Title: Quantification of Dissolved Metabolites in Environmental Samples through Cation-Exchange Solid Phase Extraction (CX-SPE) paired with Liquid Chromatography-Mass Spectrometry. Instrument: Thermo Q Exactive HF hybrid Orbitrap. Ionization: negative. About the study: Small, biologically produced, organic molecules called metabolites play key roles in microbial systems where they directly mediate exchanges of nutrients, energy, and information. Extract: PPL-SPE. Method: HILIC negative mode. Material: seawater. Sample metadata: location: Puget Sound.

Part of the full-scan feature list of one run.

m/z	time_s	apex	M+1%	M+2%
195.931	889	2.3e5	-	-
87.044	889	1.8e5	-	-
259.839	889	8.8e4	-	-
115.075	890	1.5e5	-	-
220.881	890	7.5e4	-	-
123.901	891	1.6e5	-	-
61.027	891	1.6e5	-	-
281.249	891	7.5e4	-	-
158.934	892	3.1e5	-	-
238.891	892	1.5e5	-	-
228.089	892	8.9e4	-	-
234.917	893	2.3e5	-	-
61.017	893	2.0e5	-	-
113.035	893	1.1e5	-	-
492.879	893	6.2e4	-	-
227.202	893	5.7e4	-	-
156.996	895	1.1e5	-	-
121.043	895	6.9e4	-	-
175.936	896	9.8e4	-	-
122.035	897	3.5e5	-	-
149.008	897	1.2e5	-	-
456.808	897	1.1e5	-	-
254.912	897	7.0e4	-	-
138.970	897	6.7e4	-	-
385.078	897	5.2e4	-	-
207.088	897	4.8e4	-	-
214.080	898	2.8e5	-	-
270.926	898	2.3e5	-	-
203.056	898	1.8e5	-	-
273.062	898	6.7e4	-	-
253.914	898	6.6e4	-	-
329.088	898	6.5e4	-	-
341.088	898	4.6e4	-	-
260.874	899	9.1e4	-	-
358.841	899	7.5e4	-	-
147.030	899	7.3e4	-	-
139.039	899	7.0e4	-	-
125.899	899	6.2e4	-	-
313.057	899	5.5e4	-	-
327.073	899	5.4e4	-	-
315.073	899	5.3e4	-	-
343.067	899	4.7e4	-	-
285.062	899	4.4e4	-	-
139.006	900	8.6e4	-	-
297.062	900	5.8e4	-	-
118.998	900	4.4e4	-	-
133.013	901	1.4e5	-	-
299.078	902	5.0e4	-	-
300.866	902	4.5e4	-	-
211.911	903	7.3e4	-	-
212.236	903	6.5e4	-	-
235.953	903	5.3e4	-	-
227.039	903	4.9e4	-	-
122.966	904	1.7e5	-	-
96.056	904	1.3e5	-	-
115.075	904	1.1e5	-	-
237.124	904	8.8e4	-	-
94.004	904	8.6e4	-	-
170.996	904	7.5e4	-	-
238.109	904	6.0e4	-	-
229.072	904	5.6e4	-	-
132.039	904	4.7e4	-	-
95.975	904	4.4e4	-	-
224.906	905	1.2e5	-	-
169.098	905	9.3e4	-	-
243.100	906	6.8e4	-	-
132.867	906	6.7e4	-	-
199.062	906	5.5e4	-	-
224.094	906	4.7e4	-	-
80.011	907	1.8e5	-	-
61.115	908	1.5e5	-	-
211.278	908	5.3e4	-	-
212.876	908	4.9e4	-	-
115.003	908	4.9e4	-	-
174.954	908	4.4e4	-	-
95.024	909	3.1e5	-	-
124.051	909	3.1e5	-	-
66.009	909	2.9e5	-	-
116.024	909	1.8e5	-	-
119.024	909	1.6e5	-	-
114.019	909	1.5e5	-	-
161.082	909	1.0e5	-	-
69.008	909	1.0e5	-	-
76.003	909	9.6e4	-	-
264.899	909	8.4e4	-	-
104.024	909	7.4e4	-	-
232.924	909	6.4e4	-	-
94.040	909	4.7e4	-	-
172.070	909	4.5e4	-	-
109.941	909	4.4e4	-	-
174.067	910	9.4e4	-	-
182.047	910	4.3e4	-	-
164.082	911	9.0e4	-	-
168.049	911	8.8e4	-	-
173.957	911	7.0e4	-	-
212.019	911	6.4e4	-	-
406.903	913	1.1e5	30	-
208.934	913	9.1e4	-	-
215.056	913	6.9e4	-	-
134.864	913	4.9e4	-	-
232.084	913	4.9e4	-	-
243.051	913	4.8e4	-	-
226.073	913	4.4e4	-	-
116.958	913	5.9e4	-	-
210.931	913	4.9e4	-	-
196.062	914	8.0e4	-	-
135.067	914	7.5e4	-	-
158.072	914	7.1e4	-	-
117.020	914	6.2e4	-	-
155.035	914	6.1e4	-	-
241.084	914	5.3e4	-	-
239.140	915	4.7e4	-	-
191.057	918	7.8e4	-	-
61.115	920	1.2e5	-	-
157.011	920	5.6e4	-	-
227.037	920	4.7e4	-	-
136.942	922	5.3e4	-	-
114.935	923	8.0e4	-	-
180.957	923	4.9e4	-	-
136.942	927	4.6e4	-	-
300.918	928	2.4e5	-	-
298.920	928	2.3e5	-	-
210.940	928	7.6e4	-	-
212.938	928	7.6e4	-	-
254.930	928	6.9e4	-	-
346.872	928	4.3e4	-	-
154.947	929	2.7e5	-	-
61.004	929	6.1e4	-	-
256.928	930	6.4e4	-	-
61.027	930	6.1e4	-	-
224.094	930	4.3e4	-	-
158.054	930	4.3e4	-	-
96.976	934	3.4e5	-	-
189.040	934	3.1e5	9	-
212.018	934	6.5e4	-	-
213.040	934	5.1e4	-	-
348.870	934	4.4e4	-	-
173.009	935	5.0e4	-	-
168.077	937	4.3e4	-	-
164.895	939	5.1e4	-	-
187.024	941	7.6e4	-	-
238.870	941	5.5e4	-	-
162.893	942	1.1e5	-	-
159.893	942	8.3e4	-	-
156.894	942	7.1e4	-	-
234.872	942	6.6e4	-	-
136.942	942	5.4e4	-	-
114.935	943	9.3e4	-	-
161.893	944	5.7e4	-	-
236.870	944	4.5e4	-	-
240.871	945	8.9e4	-	-
160.892	945	7.6e4	-	-
237.871	945	5.7e4	-	-
61.115	946	1.1e5	-	-
61.027	946	6.2e4	-	-
158.892	946	5.2e4	-	-
175.024	948	3.2e5	-	-
61.027	948	6.4e4	-	-
117.020	949	6.0e4	-	-
223.073	949	4.9e4	-	-
136.942	950	4.8e4	-	-
61.115	951	9.8e4	-	-
168.041	951	4.6e4	-	-
211.912	952	5.0e4	-	-
209.009	955	4.6e4	-	-
96.976	957	3.1e5	-	-
61.017	959	2.3e5	-	-
212.235	959	4.6e4	-	-
61.017	960	1.3e5	-	-
215.093	960	4.9e4	-	-
242.176	960	4.5e4	-	-
136.942	960	4.5e4	-	-
61.115	962	9.8e4	-	-
157.011	962	6.1e4	-	-
137.035	963	1.3e5	-	-
232.937	963	7.7e4	-	-
229.035	963	5.4e4	-	-
96.976	965	2.9e5	-	-
272.883	965	2.5e5	-	-
192.911	965	8.7e4	-	-
135.894	965	5.1e4	-	-
117.018	966	2.5e5	-	-
195.905	966	2.4e5	12	-
114.933	966	1.2e5	-	-
139.006	966	5.2e4	-	-
136.891	967	1.4e5	-	-
99.925	967	1.2e5	-	-
118.926	967	8.4e4	-	-
196.903	967	6.1e4	-	-
61.009	967	4.4e4	-	-
61.002	968	7.9e4	-	-
96.976	969	3.3e5	-	-
117.928	969	2.9e5	-	-
61.027	969	7.3e4	-	-
273.883	971	5.9e4	-	-
197.083	971	4.7e4	-	-
224.094	971	4.4e4	-	-
161.008	972	5.8e4	-	-
157.011	973	5.4e4	-	-
61.115	977	9.7e4	-	-
